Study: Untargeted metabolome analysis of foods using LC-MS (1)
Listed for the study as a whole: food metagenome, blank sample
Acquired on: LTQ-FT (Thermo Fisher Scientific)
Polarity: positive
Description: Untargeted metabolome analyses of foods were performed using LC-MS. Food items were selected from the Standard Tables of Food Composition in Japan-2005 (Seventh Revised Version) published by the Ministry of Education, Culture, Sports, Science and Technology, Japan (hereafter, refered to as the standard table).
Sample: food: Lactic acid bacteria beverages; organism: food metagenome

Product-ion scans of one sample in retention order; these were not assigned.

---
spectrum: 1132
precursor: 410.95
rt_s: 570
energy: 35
mz_values: [368.428, 392.466, 347.345, 356.862, 337.262, 395.453, 355.914, 345.150, 294.900, 315.073, 342.397, 214.865, 297.999, 398.430, 383.265, 350.413, 334.354, 365.149, 373.208, 194.878, 380.410, 390.320, 255.259, 297.146]
intensity_values: [100, 88, 68, 64, 53, 46, 40, 39, 34, 33, 31, 23, 23, 23, 19, 18, 16, 10, 9, 9, 8, 7, 5, 5]

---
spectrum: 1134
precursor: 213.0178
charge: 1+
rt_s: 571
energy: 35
mz_values: [194.921, 201.238, 184.780, 171.818, 183.119, 176.978, 169.030, 98.080, 153.085, 149.014, 67.099, 88.087]
intensity_values: [100, 60, 33, 25, 20, 19, 18, 13, 11, 8, 7, 5]

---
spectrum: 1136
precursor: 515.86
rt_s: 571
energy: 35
mz_values: [504.038, 497.441, 451.202, 443.033, 491.104, 487.042, 485.790, 469.846, 401.299, 386.041, 494.940, 387.164, 506.000, 458.900, 402.008, 375.274, 477.703, 471.651, 402.973, 488.213, 416.986]
intensity_values: [100, 55, 54, 50, 48, 36, 36, 27, 23, 17, 15, 13, 12, 10, 9, 7, 6, 4, 4, 4, 4]

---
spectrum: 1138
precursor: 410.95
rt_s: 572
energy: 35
mz_values: [364.680, 388.092, 365.299, 380.925, 383.196, 399.455, 183.112, 373.133, 344.931, 356.704, 351.155, 298.165, 283.836, 280.891, 157.151, 296.259, 297.183, 346.078]
intensity_values: [100, 81, 77, 44, 35, 33, 21, 20, 18, 16, 14, 11, 9, 8, 8, 8, 7, 5]

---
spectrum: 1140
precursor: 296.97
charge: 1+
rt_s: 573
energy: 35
mz_values: [286.181, 287.316, 183.224, 271.227, 268.858, 290.818, 276.154, 251.822, 279.185, 280.913, 277.317, 260.980, 239.138, 251.137, 109.890]
intensity_values: [100, 46, 37, 32, 30, 27, 24, 19, 18, 10, 9, 8, 3, 3, 2]

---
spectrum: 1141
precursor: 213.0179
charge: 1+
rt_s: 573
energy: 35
mz_values: [195.035, 183.096, 185.033, 148.903, 167.024, 170.959, 198.220, 114.093, 116.968, 184.137, 177.173]
intensity_values: [100, 60, 53, 47, 47, 24, 23, 19, 18, 16, 6]

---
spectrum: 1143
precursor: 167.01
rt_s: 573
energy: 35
mz_values: [125.839, 146.310]
intensity_values: [100, 3]

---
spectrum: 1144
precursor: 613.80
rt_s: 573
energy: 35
mz_values: [483.017, 214.971, 584.848, 500.917, 577.072, 506.063, 566.979, 500.206, 307.353, 600.596, 585.965, 576.135, 587.000, 539.998, 540.770, 553.967, 484.051, 216.974, 569.044, 478.707, 557.978, 589.976, 605.060, 610.060, 519.053, 558.948, 297.204, 531.965]
intensity_values: [100, 96, 59, 55, 53, 45, 42, 40, 35, 34, 32, 31, 30, 26, 26, 25, 25, 18, 17, 16, 13, 13, 12, 11, 11, 10, 10, 10]

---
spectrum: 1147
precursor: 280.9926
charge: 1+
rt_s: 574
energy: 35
mz_values: [239.798, 257.421]
intensity_values: [100, 3]

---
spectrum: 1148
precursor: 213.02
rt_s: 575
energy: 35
mz_values: [171.822, 192.174, 194.994, 185.039, 169.139, 71.077]
intensity_values: [100, 22, 20, 10, 4, 4]

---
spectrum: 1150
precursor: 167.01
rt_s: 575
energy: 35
mz_values: [155.183, 148.847, 111.034, 157.978]
intensity_values: [100, 31, 7, 6]

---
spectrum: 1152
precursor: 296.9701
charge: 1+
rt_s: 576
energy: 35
mz_values: [286.106, 251.213, 170.995, 273.004, 237.186, 289.771, 270.070, 269.136, 168.026, 182.917, 279.309, 284.018, 267.898, 215.065, 281.303]
intensity_values: [100, 55, 43, 26, 24, 20, 12, 11, 11, 9, 8, 7, 5, 5, 4]

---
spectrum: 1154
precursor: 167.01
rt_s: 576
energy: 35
mz_values: [155.203, 163.860, 149.081, 122.945]
intensity_values: [100, 25, 14, 11]

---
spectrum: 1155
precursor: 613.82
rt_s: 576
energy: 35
mz_values: [586.257, 219.011, 500.000, 569.011, 500.891, 498.353, 483.664, 482.774, 479.114, 497.218]
intensity_values: [100, 61, 61, 50, 46, 39, 36, 29, 20, 11]

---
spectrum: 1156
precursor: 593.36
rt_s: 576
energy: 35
mz_values: [478.879, 462.987, 476.861, 458.968, 478.238, 571.097, 546.897, 583.978, 479.907, 464.005, 577.345, 474.791, 563.365, 460.104]
intensity_values: [100, 20, 13, 9, 6, 5, 4, 4, 4, 3, 3, 2, 2, 2]

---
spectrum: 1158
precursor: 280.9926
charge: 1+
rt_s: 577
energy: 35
mz_values: [239.795, 257.407]
intensity_values: [100, 5]

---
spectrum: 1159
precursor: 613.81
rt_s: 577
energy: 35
mz_values: [483.993, 214.926, 600.185, 563.365, 483.000, 586.808, 582.480, 499.415, 540.867, 475.792, 479.974, 584.851, 530.508, 500.726, 503.027, 568.040, 500.070, 575.921, 443.853, 604.812, 605.420, 556.845, 222.950, 307.305, 474.452, 319.332, 557.995, 416.810]
intensity_values: [100, 82, 77, 63, 55, 52, 45, 36, 34, 33, 31, 29, 25, 16, 16, 16, 15, 14, 14, 13, 11, 10, 10, 8, 8, 6, 4, 4]

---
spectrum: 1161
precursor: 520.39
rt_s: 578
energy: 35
mz_values: [508.700, 493.061, 496.807, 492.078, 474.020, 406.069, 430.453, 498.505, 470.845, 465.771, 474.992, 461.072, 463.087, 514.762, 300.970, 291.332, 397.106, 437.190, 439.841]
intensity_values: [100, 80, 62, 52, 51, 50, 46, 39, 35, 31, 23, 21, 14, 12, 9, 7, 7, 7, 6]

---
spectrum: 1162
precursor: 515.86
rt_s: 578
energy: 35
mz_values: [504.484, 444.448, 475.060, 458.829, 401.959, 461.526, 442.771, 441.831, 451.149, 488.315, 386.041, 392.787, 404.770, 404.028, 401.347, 485.982, 506.968, 387.251]
intensity_values: [100, 98, 85, 81, 51, 48, 36, 34, 27, 26, 21, 21, 20, 19, 15, 12, 10, 7]

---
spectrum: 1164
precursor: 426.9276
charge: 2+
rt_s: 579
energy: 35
mz_values: [312.998, 314.130, 386.203, 404.190, 381.043, 198.919, 352.222, 330.556, 287.359, 417.966, 497.213, 317.644, 411.814, 216.681, 599.490, 394.306, 601.461, 499.292, 235.546]
intensity_values: [100, 16, 12, 10, 9, 8, 6, 5, 4, 3, 3, 3, 3, 3, 3, 3, 2, 2, 2]

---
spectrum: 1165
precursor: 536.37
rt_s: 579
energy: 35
mz_values: [466.853, 522.278, 526.489, 423.725, 508.848, 407.264, 522.927, 474.952, 434.861, 462.904, 491.109, 299.106, 501.849, 462.139, 516.347, 405.811, 479.182, 476.029, 512.735]
intensity_values: [100, 64, 52, 50, 37, 35, 33, 23, 22, 21, 20, 18, 15, 15, 14, 10, 9, 8, 6]

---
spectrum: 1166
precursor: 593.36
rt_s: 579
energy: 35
mz_values: [478.967, 463.053, 476.792, 479.979, 583.963, 460.117, 520.120, 547.111, 545.474, 459.284, 349.020, 477.857, 458.481, 535.206]
intensity_values: [100, 19, 11, 7, 5, 5, 3, 3, 3, 3, 2, 2, 2, 2]

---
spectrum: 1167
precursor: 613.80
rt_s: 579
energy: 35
mz_values: [605.372, 532.526, 483.054, 585.757, 214.991, 371.756, 598.159, 590.818, 517.841, 246.017, 499.904, 501.201, 498.987, 568.059, 604.051, 229.093]
intensity_values: [100, 88, 73, 52, 47, 45, 40, 37, 37, 36, 32, 30, 29, 22, 18, 9]

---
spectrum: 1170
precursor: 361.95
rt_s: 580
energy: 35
mz_values: [315.024, 339.241, 333.120, 348.038, 108.948, 317.281, 214.939, 273.228, 334.806, 219.016, 220.760, 247.120, 285.177, 319.259, 129.844, 319.964]
intensity_values: [100, 78, 37, 34, 30, 24, 21, 17, 16, 13, 13, 10, 9, 7, 6, 5]

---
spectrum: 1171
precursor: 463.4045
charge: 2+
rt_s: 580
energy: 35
mz_values: [348.872, 346.994, 332.881, 349.941, 366.363, 218.929, 344.991]
intensity_values: [100, 10, 9, 6, 4, 3, 2]

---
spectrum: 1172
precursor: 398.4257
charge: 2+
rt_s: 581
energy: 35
mz_values: [353.050, 370.924, 376.964, 386.157, 470.728, 377.882, 415.997, 254.474, 342.398, 380.127, 199.976]
intensity_values: [100, 38, 19, 13, 6, 5, 5, 5, 3, 3, 3]

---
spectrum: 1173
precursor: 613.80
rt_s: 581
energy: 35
mz_values: [599.545, 482.917, 609.288, 499.176, 214.904, 559.190, 578.230, 329.270, 499.902, 541.180, 586.900, 584.953, 600.391, 474.950, 601.528, 535.400, 489.361, 592.684, 585.883, 476.051, 534.066, 459.092, 500.966, 603.700, 503.058, 568.229, 288.331]
intensity_values: [100, 91, 71, 58, 54, 44, 35, 21, 21, 19, 18, 18, 17, 17, 16, 15, 14, 13, 13, 13, 13, 12, 9, 8, 8, 7, 6]

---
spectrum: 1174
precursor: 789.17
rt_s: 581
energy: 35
mz_values: [742.664, 765.630, 506.488, 763.943, 743.613, 783.716, 676.633, 775.955, 714.659, 761.838, 734.887, 478.929, 474.930, 606.329, 721.877, 721.103]
intensity_values: [100, 25, 19, 17, 11, 10, 6, 6, 5, 5, 4, 4, 4, 3, 3, 2]

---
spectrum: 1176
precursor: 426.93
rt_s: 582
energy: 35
mz_values: [312.970, 414.381, 399.090, 403.909, 382.811, 380.925, 330.199, 330.822, 421.399, 164.808, 231.254, 321.397]
intensity_values: [100, 17, 15, 13, 8, 8, 7, 7, 5, 3, 3, 3]

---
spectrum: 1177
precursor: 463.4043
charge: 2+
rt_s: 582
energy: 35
mz_values: [348.899, 346.933, 332.995, 349.947, 328.987, 365.883, 366.549, 347.853, 218.942, 443.087]
intensity_values: [100, 11, 6, 3, 3, 3, 2, 2, 2, 2]
